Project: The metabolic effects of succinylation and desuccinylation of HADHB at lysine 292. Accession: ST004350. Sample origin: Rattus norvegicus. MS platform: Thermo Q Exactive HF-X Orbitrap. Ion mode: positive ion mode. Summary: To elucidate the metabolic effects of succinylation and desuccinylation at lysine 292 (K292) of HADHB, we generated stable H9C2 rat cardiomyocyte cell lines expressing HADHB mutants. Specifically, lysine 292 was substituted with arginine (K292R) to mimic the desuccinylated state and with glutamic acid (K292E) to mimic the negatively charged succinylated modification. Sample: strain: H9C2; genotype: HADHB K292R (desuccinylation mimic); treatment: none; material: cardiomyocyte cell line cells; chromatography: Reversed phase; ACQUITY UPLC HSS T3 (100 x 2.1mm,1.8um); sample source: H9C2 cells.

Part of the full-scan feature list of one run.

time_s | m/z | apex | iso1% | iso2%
304 | 991.7381 | 1.4e6 | - | -
304 | 264.2315 | 9.3e5 | - | -
304 | 354.2495 | 8.9e5 | - | -
304 | 229.1437 | 1.7e6 | - | -
304 | 141.1273 | 1.5e6 | - | -
304 | 472.3496 | 1.5e6 | - | -
304 | 284.9717 | 7.8e5 | - | -
304 | 195.0055 | 6.2e5 | - | -
304 | 163.1120 | 6.2e5 | - | -
304 | 102.1280 | 6.1e5 | - | -
304 | 365.1189 | 6.1e5 | - | -
305 | 167.9934 | 9.9e6 | - | -
305 | 183.9885 | 4.6e6 | - | -
305 | 300.2894 | 1.5e6 | - | -
305 | 176.0704 | 1.1e6 | - | -
305 | 257.0785 | 8.0e5 | - | -
305 | 138.0549 | 7.3e5 | - | -
305 | 186.0757 | 6.8e5 | - | -
306 | 388.2253 | 3.1e6 | - | -
306 | 469.8465 | 1.8e6 | - | -
307 | 122.5475 | 9.0e6 | - | -
307 | 269.1567 | 3.2e6 | - | -
307 | 119.0858 | 3.2e6 | - | -
307 | 398.2747 | 1.8e6 | - | -
307 | 303.0840 | 1.3e6 | - | -
307 | 704.2649 | 1.0e6 | - | -
307 | 516.3723 | 9.0e5 | - | -
307 | 88.1127 | 6.4e5 | - | -
307 | 210.0090 | 6.3e5 | - | -
307 | 181.0281 | 8.8e6 | - | -
307 | 156.9910 | 8.8e6 | - | -
307 | 526.2559 | 4.1e6 | 35 | -
307 | 504.1308 | 4.1e6 | - | -
307 | 123.0407 | 1.6e6 | - | -
307 | 121.0235 | 1.2e6 | - | -
307 | 233.1751 | 1.0e6 | - | -
307 | 198.0871 | 7.8e5 | - | -
307 | 83.0500 | 6.4e5 | - | -
307 | 85.0289 | 6.2e5 | - | -
308 | 84.0643 | 8.6e6 | - | -
